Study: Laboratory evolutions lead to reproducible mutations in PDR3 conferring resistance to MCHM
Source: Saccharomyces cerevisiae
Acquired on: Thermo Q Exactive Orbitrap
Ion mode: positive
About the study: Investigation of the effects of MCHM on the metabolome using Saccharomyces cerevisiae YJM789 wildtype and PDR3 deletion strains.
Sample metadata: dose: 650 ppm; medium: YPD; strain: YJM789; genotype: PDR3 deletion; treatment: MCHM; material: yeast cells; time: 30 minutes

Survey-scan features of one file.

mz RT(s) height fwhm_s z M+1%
74.097 8 8.2e6 8 - -
111.117 10 2.9e6 2 - -
245.136 11 6.2e7 2 - -
421.317 11 3.0e6 4 - -
240.181 12 2.4e8 2 1 11
284.207 12 7.6e7 2 - -
268.212 12 4.0e7 2 - -
83.061 12 2.3e7 7 - -
223.154 12 1.9e7 2 - -
432.238 12 7.6e6 3 1 26
460.270 12 5.7e6 3 1 26
254.196 12 3.6e6 2 - -
138.055 13 8.1e6 3 - -
180.102 13 5.2e6 2 - -
165.112 13 5.1e6 3 - -
195.113 13 4.1e6 2 - -
74.097 13 1.3e7 5 - -
60.045 13 1.2e7 3 - -
100.076 13 9.1e6 4 1 5
243.134 13 8.2e6 3 1 12
86.061 13 3.8e6 2 - -
111.520 13 3.3e6 3 - -
132.102 13 3.0e6 3 - -
215.049 13 2.8e6 2 - -
195.123 13 2.7e6 5 - -
344.228 13 2.7e6 5 1 15
61.040 14 1.8e7 12 - -
144.048 15 3.3e6 3 - -
83.061 16 3.3e7 35 - -
124.040 16 3.1e7 5 1 7
144.982 16 7.4e6 10 - -
130.050 17 4.3e7 3 1 6
155.082 17 2.0e7 3 1 7
101.072 17 8.7e6 3 - -
220.118 18 1.0e7 8 1 10
74.097 19 1.0e7 9 - -
550.629 19 4.7e6 3 1 42
171.077 19 4.3e6 5 1 7
64.017 21 1.8e7 10 - -
129.066 21 3.4e6 4 - -
124.059 22 2.7e6 3 - -
61.040 24 2.0e7 10 - -
102.128 24 2.0e7 5 - -
159.077 24 4.6e6 7 - -
207.186 24 3.5e6 3 - -
190.108 24 2.9e6 13 1 9
193.170 25 1.7e7 3 1 13
179.155 26 1.0e7 3 1 11
227.155 26 3.8e6 3 1 14
213.139 26 2.7e6 3 - -
165.139 27 7.3e6 3 1 11
130.159 28 3.5e6 4 1 9
171.186 29 4.0e6 4 1 11
212.103 29 3.0e6 4 1 10
151.123 30 2.1e7 5 1 10
184.064 30 3.0e6 4 - -
102.128 31 2.5e7 8 - -
243.149 31 1.1e7 4 1 16
163.123 31 6.3e6 4 1 11
137.108 33 4.4e7 5 1 9
64.017 33 1.8e7 6 - -
149.108 33 7.1e6 4 1 9
151.087 33 3.9e6 4 1 8
229.134 33 3.1e6 4 1 17
74.097 34 8.5e6 14 - -
135.092 34 6.3e6 2 1 16
86.097 34 3.6e6 5 1 5
123.092 35 2.9e7 4 1 7
64.017 35 1.7e7 3 - -
232.155 37 1.0e7 4 1 11
167.118 37 5.1e6 6 1 9
105.043 38 9.0e6 21 - -
316.212 38 3.4e6 6 1 19
118.123 38 6.4e6 5 1 7
109.077 38 5.0e6 5 1 8
94.066 38 3.9e6 5 1 7
218.139 39 3.4e7 4 1 10
64.017 40 1.7e7 5 - -
209.129 40 4.5e6 5 1 10
88.113 41 5.1e6 3 - -
102.128 42 1.6e7 8 - -
95.061 42 4.3e6 5 1 6
60.082 42 2.8e6 6 - -
88.113 43 1.5e7 4 1 6
122.097 43 4.6e6 2 - -
85.029 44 2.9e6 4 1 4
204.123 45 5.2e8 6 1 10
137.046 45 1.1e7 5 1 6
407.239 45 6.0e6 3 1 19
226.105 45 5.2e6 5 1 11
104.107 46 1.1e8 4 1 0
64.017 46 3.1e7 8 - -
61.040 46 1.5e7 19 - -
74.097 46 1.3e7 11 - -
144.982 46 1.1e7 42 - -
105.111 46 6.1e6 4 1 2
160.076 46 3.9e6 4 1 11
88.113 46 3.5e6 3 - -
122.097 47 1.1e8 4 1 9
83.061 47 2.0e7 6 - -
160.133 47 1.4e7 4 1 9
105.070 48 1.8e7 4 1 8
146.097 48 5.0e6 4 1 12
146.118 50 9.2e7 6 1 7
64.017 50 2.4e7 6 - -
102.128 50 1.6e7 4 - -
105.043 50 1.0e7 8 - -
101.071 50 6.2e6 10 - -
144.102 51 3.0e6 11 1 8
169.076 52 6.3e6 4 1 11
102.128 54 1.5e7 12 - -
183.113 54 5.2e6 5 1 10
153.041 54 6.3e6 2 1 10
110.061 55 4.4e6 4 1 8
153.041 56 1.2e7 3 1 5
61.041 57 1.8e7 6 - -
128.082 57 3.1e6 6 1 6
64.017 59 2.4e7 3 - -
61.040 59 2.1e7 4 - -
140.068 60 1.1e7 2 1 8
105.043 61 1.1e7 24 - -
243.113 61 2.9e6 5 1 17
235.165 62 4.3e7 4 1 11
64.017 62 3.0e7 5 - -
137.046 62 2.9e7 3 1 5
61.040 62 2.5e7 6 - -
140.068 62 1.8e7 10 1 5
257.147 62 1.0e7 4 1 11
118.087 62 5.2e8 6 1 6
269.088 62 1.7e7 4 1 10
229.155 62 1.4e7 4 1 12
291.070 62 5.1e6 5 1 10
83.061 63 4.8e7 4 - -
298.097 63 2.9e6 5 1 12
64.017 64 3.6e7 10 1 2
156.042 64 3.8e6 16 - -
112.018 64 3.0e6 16 - -
101.072 65 4.0e6 12 - -
138.092 66 1.3e8 5 1 0
121.065 66 1.3e8 5 1 9
139.095 66 1.1e7 5 1 4
83.061 67 5.1e7 2 1 5
111.021 68 7.5e6 19 1 9
247.177 68 6.9e6 6 1 12
131.534 68 4.7e6 12 - -
245.186 68 4.4e6 4 1 15
215.139 68 4.3e6 4 1 12
298.115 68 2.7e6 3 1 12
102.128 69 1.7e7 6 - -
111.520 69 6.6e6 26 1 3
74.097 70 1.8e7 8 - -
83.061 70 7.1e7 8 - -
61.040 71 2.8e7 9 - -
274.092 71 4.5e6 6 1 13
229.155 72 7.1e6 7 1 12
102.128 73 2.2e7 4 - -
64.017 74 2.0e7 18 - -
104.108 74 6.1e6 14 - -
169.076 74 2.8e6 6 1 14
138.092 75 1.3e8 6 1 9
121.065 75 1.2e8 6 1 9
215.139 75 3.9e6 6 1 13
162.113 76 1.7e7 8 1 8
202.180 77 5.3e6 7 1 12
101.072 77 3.1e6 6 - -
83.061 78 1.1e8 8 1 0
130.098 78 3.1e7 6 1 6
102.128 78 2.3e7 6 - -
231.171 78 7.0e6 6 1 12
112.087 78 6.2e6 15 1 6
122.069 78 5.6e6 4 - -
84.064 78 5.1e6 16 1 2
74.097 78 2.9e7 11 1 5
110.021 78 3.9e6 15 - -
61.040 79 2.5e7 9 - -
136.048 79 3.2e6 6 - -
136.062 80 1.8e7 3 1 6
227.125 80 1.0e7 5 1 8
267.145 80 2.7e6 5 1 18
268.104 81 2.7e8 4 1 11
245.186 81 5.4e6 3 1 13
122.068 81 4.9e6 4 - -
269.101 81 3.9e6 4 - -
140.068 82 3.6e7 6 1 5
110.021 82 6.0e6 6 - -
263.139 82 3.0e6 3 - -
83.061 82 1.2e8 7 - -
140.068 82 3.2e7 2 1 6
74.097 82 1.3e7 6 - -
118.087 83 1.0e9 5 1 6
235.165 83 8.5e7 3 1 10
257.147 83 3.1e7 3 1 10
86.097 83 2.0e7 3 - -
247.177 83 2.0e7 4 1 11
119.084 83 3.6e6 5 - -
273.121 83 3.5e6 3 - -
59.074 83 3.1e6 5 - -
231.145 84 4.6e7 5 1 9
231.171 84 2.1e7 3 1 11
215.139 84 5.6e6 3 1 12
265.155 84 2.8e6 2 - -
284.099 85 2.9e7 3 1 11
152.057 85 1.1e7 3 - -
144.982 85 2.6e6 11 - -
136.048 86 5.2e6 2 - -
262.098 86 4.0e6 3 - -
114.067 86 3.6e8 4 1 5
227.125 86 1.1e8 3 1 9
138.055 86 7.7e6 3 - -
103.055 86 4.5e6 4 - -
115.064 86 3.8e6 4 - -
190.086 86 3.5e6 4 - -
132.102 87 2.1e9 4 1 0
166.086 87 1.0e9 4 1 10
120.081 87 1.7e8 4 1 7
133.105 87 1.4e8 4 1 2
86.097 87 1.4e8 5 1 6
217.155 87 9.7e6 3 1 12
126.022 87 6.1e6 4 - -
167.084 87 3.9e6 4 - -
149.060 87 3.5e6 4 - -
118.065 87 3.3e6 4 - -
131.050 87 3.2e6 4 - -
207.113 87 3.2e6 3 - -
162.113 88 6.6e7 4 1 7
173.129 88 1.4e7 4 1 10
79.990 88 5.9e6 4 - -
302.208 88 4.0e6 2 - -
205.097 89 1.5e8 3 1 11
229.155 89 7.0e7 3 1 11
188.071 89 4.7e7 3 1 12
61.040 90 2.0e7 12 - -
152.022 90 1.9e7 5 - -
203.139 90 1.8e7 3 1 9
156.042 90 1.2e7 11 1 4
167.093 90 6.8e6 5 - -
60.045 90 4.3e6 6 - -
263.139 90 3.5e6 3 - -
72.082 90 1.4e7 2 - -
158.093 90 1.1e7 4 1 5
230.114 90 7.3e6 3 - -
213.124 90 5.3e6 3 - -
116.071 91 3.9e8 3 1 5
150.059 91 1.6e8 3 1 5
133.032 91 1.9e7 3 1 5
70.066 91 1.7e7 3 1 4
122.925 91 1.0e7 2 - -
225.970 91 6.1e6 2 - -
191.983 91 4.9e6 2 - -
84.065 91 3.4e6 6 1 4
104.053 91 3.0e6 3 - -
118.087 92 7.6e8 3 1 0
72.082 92 9.2e7 2 1 4
119.090 92 4.3e7 3 1 2
162.076 92 1.5e7 2 1 7
146.093 92 8.6e6 4 1 6
193.998 92 7.0e6 3 1 4
159.113 92 5.7e6 3 - -
132.113 92 4.1e6 3 - -
187.108 92 3.6e6 3 - -
130.087 93 2.3e7 3 1 6
215.139 93 7.1e6 3 1 12
221.092 93 3.3e6 4 1 12
189.124 94 1.0e8 4 1 9
223.108 94 1.0e7 2 1 12
150.078 94 9.8e6 3 - -
274.176 94 5.4e6 3 - -
60.056 94 4.4e6 3 - -
111.045 94 3.0e6 3 - -
79.990 95 8.4e7 4 1 2
122.925 95 2.7e7 4 1 1
290.847 95 1.6e7 6 1 3
206.886 95 1.3e7 6 1 3
265.035 95 1.2e7 4 1 9
348.997 95 4.6e6 3 - -
374.809 95 2.8e6 6 - -
132.077 95 5.4e6 2 - -
182.081 97 1.3e8 3 1 10
104.071 97 1.9e7 4 1 4
257.993 97 1.5e7 3 1 9
165.055 97 1.2e7 3 1 9
136.076 97 1.2e7 3 1 8
270.193 97 6.7e6 4 1 14
129.066 97 3.5e6 3 - -
123.044 97 3.4e6 3 - -
79.990 98 6.5e7 4 - -
233.150 98 5.4e6 6 1 13
175.108 99 9.3e7 3 1 8
83.061 99 9.3e7 7 - -
129.103 99 7.1e6 3 1 6
173.092 99 6.5e6 3 - -
90.055 99 6.0e6 3 - -
242.187 99 5.4e6 4 1 14
251.020 99 5.3e6 3 - -
272.161 99 5.3e6 3 - -
539.319 99 4.0e6 3 1 28
74.097 99 2.8e6 13 - -
132.066 99 3.6e7 2 1 5
61.040 99 2.2e7 3 - -
261.145 99 1.2e7 4 1 12
219.134 99 1.1e7 4 1 10
247.129 99 9.2e6 7 1 10
260.161 99 7.3e6 4 1 11
102.128 99 6.1e6 10 - -
131.118 99 5.4e6 3 - -
114.055 99 5.2e6 2 - -
110.021 99 4.9e6 5 - -
60.045 99 4.0e6 15 - -
281.113 99 3.0e6 3 1 13
90.056 100 7.0e8 2 1 0
145.109 100 1.6e7 3 - -
304.177 100 3.7e6 3 - -
217.119 100 3.1e6 2 - -
91.059 101 2.4e7 3 1 13
131.082 101 1.4e7 2 1 6
62.061 101 7.5e6 2 - -
187.108 101 6.0e6 5 1 10
213.077 101 5.3e6 2 - -
213.124 101 3.3e6 3 - -
256.177 102 1.7e7 5 1 13
235.119 102 1.6e7 4 1 10
304.151 102 4.5e6 3 1 11
105.043 103 5.8e7 2 1 4
158.964 103 7.9e6 2 1 2
257.101 103 5.9e6 3 1 12
269.994 103 5.6e6 3 - -
61.040 103 1.8e7 5 - -
226.952 103 1.4e7 5 1 3
343.198 103 6.2e6 3 1 13
246.145 103 5.9e6 6 1 11
65.020 103 4.0e6 6 - -
132.003 103 3.4e6 5 - -
294.939 103 3.0e6 4 - -
276.143 103 2.7e6 4 - -
254.161 104 1.1e8 4 1 11
217.130 104 4.3e6 4 - -
239.103 105 6.0e6 3 - -
161.092 105 5.8e6 3 - -
228.171 105 4.5e6 4 - -
317.182 105 3.9e6 3 - -
318.166 105 3.1e6 3 - -
226.155 106 3.8e7 3 1 11
173.092 106 1.8e7 3 - -
162.076 106 1.2e7 3 - -
205.119 106 6.9e6 4 1 9
233.113 106 6.8e6 3 1 10
211.106 106 6.0e6 2 - -
232.129 106 5.0e6 3 - -
260.161 106 3.6e6 3 - -
64.017 107 1.6e8 6 - -
115.087 107 7.4e7 3 1 5
192.025 107 2.1e7 3 - -
189.124 107 1.4e7 4 1 8
361.060 107 4.5e6 2 - -
70.066 107 3.5e6 3 - -
120.066 107 2.8e8 4 1 5
76.040 107 1.3e8 4 1 2
90.056 107 2.4e7 5 - -
74.061 107 1.6e7 4 1 3
117.066 107 5.0e6 4 - -
203.103 107 4.6e6 3 - -
148.060 108 1.4e9 4 1 3
147.077 108 2.2e8 3 1 6
130.050 108 2.0e8 4 1 5
149.064 108 8.0e7 3 1 1
64.017 108 6.6e7 4 - -
102.056 108 3.1e7 5 1 4
84.045 108 2.1e7 3 1 4
171.077 108 1.1e7 4 1 9
276.156 108 4.3e6 6 1 14
129.066 108 3.3e6 4 1 8
56.050 108 3.1e6 4 1 5
131.034 108 2.7e6 4 - -
175.108 109 7.0e6 5 1 8
191.103 109 6.9e6 3 - -
74.024 109 4.5e6 2 1 5
261.108 109 3.0e6 3 - -
255.098 110 5.2e7 3 1 12
123.056 110 1.7e7 3 1 7
116.035 110 9.4e6 2 1 5
199.108 110 3.4e6 2 - -
614.352 110 3.1e6 3 - -
134.045 111 3.9e8 6 1 0
83.061 111 1.3e8 10 - -
228.146 111 1.1e8 3 1 9
290.135 111 4.1e7 3 1 11
135.048 111 1.8e7 6 1 2
88.040 111 1.5e7 9 1 3
330.073 111 8.1e6 4 1 11
132.102 111 7.4e6 6 - -
157.061 111 3.1e6 6 - -
312.117 111 2.7e6 3 - -
612.335 111 2.6e6 4 1 34
308.091 111 1.7e8 3 1 10
61.040 111 2.8e7 3 - -
246.145 111 6.4e6 3 1 10
320.172 111 3.3e6 4 - -
244.129 112 1.4e7 3 1 11
189.087 112 1.2e7 3 - -
244.093 112 1.0e7 4 1 10
